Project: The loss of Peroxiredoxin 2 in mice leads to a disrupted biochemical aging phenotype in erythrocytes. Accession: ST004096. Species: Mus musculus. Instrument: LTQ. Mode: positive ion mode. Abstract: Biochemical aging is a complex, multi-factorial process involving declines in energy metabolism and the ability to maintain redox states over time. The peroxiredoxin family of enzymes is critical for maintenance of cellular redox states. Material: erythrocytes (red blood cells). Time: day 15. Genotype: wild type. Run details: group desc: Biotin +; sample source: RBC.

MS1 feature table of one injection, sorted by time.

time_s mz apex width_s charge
366 695.8 1.7e4 4 -
366 423.0 1.5e4 3 -
366 265.1 1.3e4 7 -
366 466.8 1.1e4 3 -
366 818.7 6.6e4 4 -
366 431.3 4.8e4 4 -
366 832.9 4.0e4 2 -
366 647.6 4.0e4 2 -
366 848.5 3.2e4 4 -
366 280.1 3.1e4 23 -
366 691.1 2.9e4 2 -
366 839.3 2.8e4 2 -
366 389.4 2.2e4 6 -
366 663.3 2.0e4 8 -
366 854.2 2.0e4 3 -
366 703.3 1.7e4 5 -
366 671.4 1.5e4 2 -
366 862.6 1.5e4 5 -
366 540.3 1.3e4 4 -
366 911.2 1.2e4 5 -
366 318.1 1.1e4 5 -
366 719.4 1.1e4 6 -
366 518.3 1.1e4 1 -
366 738.3 6.0e4 4 1
366 435.6 5.6e4 6 -
366 646.8 4.2e4 4 -
366 328.1 3.7e4 7 -
366 538.2 2.8e4 4 -
366 578.3 2.2e4 7 -
366 679.8 2.1e4 4 -
366 839.8 2.1e4 4 -
366 520.4 1.7e4 4 -
366 340.6 1.7e4 3 -
366 348.3 1.6e4 7 -
366 900.8 1.6e4 4 -
366 845.9 1.5e4 6 -
366 870.3 1.4e4 7 -
366 158.3 1.4e4 4 -
366 444.4 1.3e4 4 -
366 866.5 1.2e4 7 -
366 736.3 9.0e3 2 -
367 681.5 5.8e4 1 -
367 876.5 2.7e4 14 -
367 490.2 2.6e4 7 1
367 846.6 2.5e4 3 -
367 294.1 2.5e4 6 -
367 853.4 2.2e4 3 -
367 339.2 2.2e4 3 -
367 701.6 2.2e4 2 -
367 477.7 2.1e4 5 -
367 703.8 2.0e4 2 -
367 504.4 1.8e4 5 -
367 524.5 1.7e4 5 -
367 556.3 1.6e4 5 -
367 553.9 1.4e4 6 -
367 276.2 1.4e4 6 -
367 374.2 1.3e4 13 -
367 326.7 6.9e4 10 -
367 334.0 2.7e4 4 -
367 525.6 2.7e4 4 -
367 502.4 1.8e4 8 -
367 710.4 1.7e4 7 -
367 301.2 1.5e4 7 -
367 868.4 1.5e4 3 -
367 473.5 8.5e3 5 -
368 330.8 5.6e4 13 -
368 659.5 4.0e4 2 1
368 774.3 3.6e4 4 -
368 897.5 3.5e4 4 1
368 184.2 2.8e4 6 -
368 547.1 2.7e4 4 -
368 893.5 2.5e4 6 -
368 245.2 2.4e4 12 -
368 447.2 2.1e4 3 -
368 132.2 1.9e4 4 -
368 449.4 1.8e4 5 -
368 319.8 1.7e4 6 -
368 274.1 1.5e4 8 -
368 684.3 1.5e4 3 -
368 691.6 1.4e4 6 -
368 283.2 1.3e4 7 -
368 472.2 1.3e4 4 -
368 861.7 1.3e4 3 -
368 699.4 1.2e4 3 -
368 698.1 8.6e3 3 -
368 526.2 7.5e4 5 -
368 330.7 6.8e4 4 -
368 895.7 4.3e4 3 1
368 428.1 4.3e4 4 -
368 681.2 4.2e4 2 -
368 827.2 3.8e4 1 -
368 332.8 3.8e4 13 -
368 393.1 3.4e4 7 -
368 427.2 3.2e4 13 -
368 429.1 2.9e4 4 -
368 458.2 2.7e4 4 -
368 729.8 1.9e4 7 -
368 478.2 1.8e4 6 -
368 533.4 1.7e4 3 -
368 884.8 1.6e4 5 -
368 238.1 1.6e4 13 -
368 864.6 1.3e4 6 -
368 878.3 1.2e4 3 -
368 463.7 1.1e4 4 -
368 328.8 6.0e4 13 -
368 872.6 3.2e4 3 1
368 221.0 2.4e4 3 -
368 746.6 2.2e4 3 -
368 352.5 2.1e4 2 -
368 316.2 2.1e4 4 -
368 902.4 2.0e4 6 -
368 540.5 2.0e4 4 -
368 233.0 1.9e4 6 -
368 822.9 1.9e4 5 -
368 315.1 1.8e4 10 -
368 311.2 1.8e4 5 -
368 840.8 1.7e4 5 -
368 511.2 1.6e4 6 -
368 319.3 1.5e4 6 -
368 910.1 1.5e4 3 -
368 228.1 1.4e4 8 -
368 692.7 1.3e4 3 -
369 637.5 4.7e4 4 1
369 503.3 3.4e4 9 -
369 218.9 2.8e4 4 -
369 189.0 2.5e4 8 -
369 838.6 2.2e4 10 -
369 675.4 2.1e4 2 -
369 506.2 1.7e4 3 -
369 263.1 1.6e4 9 -
369 570.3 1.5e4 8 -
369 771.9 1.4e4 4 -
369 347.3 1.2e4 2 -
369 618.2 1.0e4 2 -
369 615.5 5.0e4 2 1
369 809.6 4.3e4 8 -
369 890.0 3.2e4 6 -
369 192.0 3.2e4 20 -
369 498.3 2.7e4 4 -
369 680.1 2.7e4 5 -
369 700.4 2.5e4 4 -
369 343.9 2.2e4 2 -
369 644.2 2.0e4 7 -
369 444.1 1.7e4 8 -
369 143.1 1.3e4 4 -
369 628.9 1.2e4 4 -
369 127.2 1.2e4 5 -
370 297.1 4.1e4 6 -
370 766.4 4.0e4 4 -
370 313.3 3.5e4 5 -
370 819.6 3.1e4 6 -
370 467.1 2.7e4 2 -
370 555.4 2.5e4 4 -
370 774.5 2.5e4 3 -
370 542.3 2.4e4 8 -
370 799.6 2.4e4 6 -
370 216.1 2.4e4 4 -
370 363.1 2.2e4 2 -
370 674.2 1.6e4 4 -
370 873.1 1.5e4 4 -
370 635.1 1.5e4 5 -
370 630.4 1.3e4 2 -
370 460.2 1.1e4 7 -
370 664.4 1.1e4 4 -
370 593.5 6.9e4 2 1
370 312.4 6.5e4 2 -
370 571.5 4.4e4 3 -
370 434.0 4.4e4 3 -
370 746.5 3.9e4 6 1
370 495.5 3.2e4 8 -
370 852.6 2.4e4 7 -
370 724.6 2.4e4 3 -
370 750.3 2.2e4 7 -
370 235.1 2.1e4 11 -
370 548.0 1.9e4 2 -
370 464.2 1.7e4 10 -
370 568.1 1.5e4 2 -
370 448.2 1.5e4 7 -
370 405.2 4.8e4 2 -
370 400.4 4.4e4 3 -
370 572.4 3.2e4 2 -
370 510.2 2.7e4 10 -
370 740.3 2.7e4 8 -
370 335.3 2.5e4 4 -
370 548.4 2.4e4 5 -
370 370.4 2.3e4 2 -
370 403.3 2.2e4 19 -
370 696.1 2.1e4 2 -
370 318.1 2.0e4 3 -
370 430.2 1.9e4 8 -
370 848.1 1.8e4 6 -
370 845.1 1.8e4 7 -
370 608.4 1.7e4 6 -
371 212.1 3.9e4 27 -
371 302.1 3.7e4 10 -
371 414.1 3.3e4 6 -
371 296.0 3.0e4 6 -
371 891.2 2.9e4 13 -
371 160.4 2.5e4 14 -
371 859.4 2.4e4 4 -
371 610.1 2.1e4 8 -
371 519.5 2.0e4 2 -
371 822.3 1.4e4 4 -
371 551.3 1.3e4 4 -
371 636.2 9.7e3 4 -
371 928.7 7.9e3 2 -
371 407.5 7.3e4 14 -
371 549.4 7.0e4 2 -
371 304.7 4.0e4 2 -
371 382.2 3.7e4 7 -
371 835.9 3.5e4 4 -
371 336.3 3.2e4 9 -
371 416.2 2.8e4 5 -
371 239.2 2.7e4 11 -
371 340.4 2.5e4 4 -
371 404.4 2.4e4 4 -
371 767.3 2.2e4 4 -
371 844.2 2.0e4 4 -
371 250.2 1.8e4 17 -
371 267.1 1.8e4 16 -
371 352.2 1.5e4 4 -
371 252.1 1.5e4 17 -
371 530.1 1.3e4 3 -
371 779.7 1.2e4 5 -
372 724.3 6.8e4 5 1
372 223.1 4.8e4 33 -
372 496.0 2.9e4 5 -
372 479.2 2.7e4 9 -
372 273.1 2.0e4 15 -
372 265.1 1.5e4 9 -
372 751.6 1.4e4 4 -
372 499.3 1.3e4 4 -
372 795.5 1.0e4 3 -
372 634.4 9.6e3 7 -
372 158.2 9.4e3 4 -
372 594.0 9.4e3 3 -
372 527.3 5.5e4 3 -
372 890.3 3.5e4 8 -
372 756.5 3.5e4 4 1
372 689.4 3.3e4 4 1
372 220.4 3.3e4 8 -
372 318.5 3.1e4 3 -
372 524.9 2.0e4 2 -
372 716.4 1.7e4 5 -
372 714.0 1.6e4 4 -
372 743.5 1.6e4 7 -
372 583.3 1.5e4 3 -
373 306.1 4.0e4 9 -
373 772.5 3.6e4 4 1
373 304.9 3.3e4 6 -
373 528.2 3.2e4 14 -
373 220.0 2.8e4 17 -
373 376.0 2.7e4 7 -
373 861.0 2.5e4 8 -
373 222.2 2.4e4 10 -
373 800.3 2.4e4 5 -
373 233.3 2.4e4 4 -
373 518.2 2.2e4 3 -
373 282.3 2.1e4 5 -
373 260.1 2.1e4 6 -
373 550.5 2.0e4 3 -
373 344.1 2.0e4 8 -
373 759.4 1.9e4 7 -
373 919.5 1.7e4 7 -
373 715.4 1.5e4 3 -
373 536.1 1.4e4 6 -
373 697.7 1.4e4 2 -
373 116.2 1.4e4 11 -
373 574.0 1.2e4 5 -
373 665.2 1.1e4 3 -
373 194.2 7.1e4 9 -
373 329.9 5.9e4 17 -
373 832.6 5.2e4 3 -
373 505.4 5.2e4 3 -
373 304.1 5.2e4 12 -
373 484.2 3.7e4 5 -
373 406.5 3.6e4 7 -
373 864.2 3.3e4 4 -
373 461.5 2.8e4 7 -
373 446.3 2.5e4 9 -
373 507.3 2.4e4 8 -
373 802.2 2.2e4 3 -
373 923.4 2.1e4 3 1
373 346.2 1.9e4 15 -
373 322.0 1.9e4 4 -
373 532.4 1.9e4 3 -
373 915.4 1.8e4 5 -
373 671.4 1.8e4 3 1
373 502.5 1.6e4 2 -
373 630.2 1.6e4 4 -
373 264.1 1.3e4 8 -
373 655.6 1.1e4 6 -
373 805.9 7.0e4 2 -
373 362.2 4.9e4 4 -
373 296.2 3.7e4 3 -
373 886.0 3.4e4 4 -
373 308.1 3.0e4 9 -
373 482.1 2.7e4 4 -
373 334.3 2.7e4 7 -
373 283.1 2.5e4 17 -
373 450.5 2.3e4 4 -
373 270.2 2.2e4 8 -
373 921.5 2.1e4 5 1
373 887.3 1.9e4 17 -
373 868.4 1.9e4 4 -
373 745.5 1.8e4 3 -
373 916.8 1.8e4 4 -
373 621.8 1.5e4 7 -
373 916.0 1.3e4 3 -
373 496.6 1.3e4 4 -
373 475.3 1.2e4 4 -
374 856.8 6.1e4 4 -
374 329.6 4.6e4 4 -
374 614.1 4.3e4 6 -
374 431.2 3.7e4 4 -
374 889.9 3.6e4 4 -
374 331.8 2.8e4 10 -
374 838.5 2.8e4 2 -
374 377.2 2.6e4 12 -
374 387.3 2.6e4 7 -
374 817.6 2.5e4 8 -
374 840.4 2.3e4 7 -
374 644.2 2.0e4 2 -
374 357.3 1.9e4 16 -
374 891.6 1.8e4 6 -
374 539.5 1.7e4 4 -
374 381.3 1.7e4 5 -
374 865.7 1.4e4 4 -
374 869.8 1.2e4 2 -
374 831.1 7.2e4 3 1
374 856.4 6.9e4 2 -
374 826.6 5.0e4 4 -
374 804.8 4.9e4 9 -
374 255.2 3.3e4 15 -
374 719.7 2.7e4 4 -
374 872.2 2.2e4 11 -
374 291.1 2.0e4 12 -
374 903.5 1.9e4 5 -
374 544.2 1.8e4 5 -
374 896.5 1.4e4 3 -
374 439.2 5.5e4 5 -
374 179.1 4.5e4 30 -
374 445.3 4.0e4 4 -
374 586.3 3.7e4 5 -
374 650.4 3.6e4 6 -
374 871.5 2.4e4 4 -
374 236.1 2.1e4 14 -
374 388.2 2.1e4 7 -
374 290.1 1.9e4 16 -
374 878.4 1.9e4 3 -
374 842.7 1.7e4 8 -
374 449.2 1.7e4 6 -
374 633.6 1.7e4 5 -
374 584.2 1.6e4 10 -
374 663.4 1.6e4 7 -
374 512.2 1.6e4 5 -
374 683.7 1.5e4 3 -
374 452.1 1.5e4 8 -
374 914.1 1.5e4 7 -
374 632.5 1.4e4 3 -
374 537.9 1.4e4 3 -
374 371.3 1.3e4 11 -
375 224.0 4.9e4 28 -
375 356.3 4.3e4 16 -
375 796.5 3.7e4 5 1
375 320.8 3.4e4 9 -
375 534.1 3.3e4 3 -
375 268.2 3.0e4 15 -
375 723.2 2.8e4 4 -
375 226.3 2.8e4 9 -
375 519.2 2.7e4 5 -
375 874.3 2.6e4 7 -
375 318.1 2.3e4 10 -
375 867.1 2.3e4 2 -
375 259.1 2.1e4 5 -
375 548.9 2.1e4 3 -
375 556.2 2.0e4 4 -
375 485.3 2.0e4 3 -
375 916.3 1.9e4 5 -
375 886.4 1.8e4 3 -
375 517.2 1.8e4 9 -
375 497.7 1.8e4 4 -
375 918.1 1.7e4 4 -
375 378.3 1.7e4 8 -
375 363.2 1.6e4 5 -
375 508.8 1.5e4 3 -
375 493.2 1.5e4 3 -
375 348.2 1.2e4 6 -
375 681.4 1.1e4 3 -
375 566.6 1.1e4 4 -
375 768.4 1.1e4 3 -
375 895.5 9.3e3 3 -
375 825.5 6.8e4 5 -
375 432.4 5.9e4 3 -
375 860.1 5.8e4 3 -
375 503.1 4.8e4 4 -
375 650.1 4.6e4 4 -
375 851.2 2.8e4 2 -
375 867.5 2.7e4 4 -
375 285.2 2.7e4 3 -
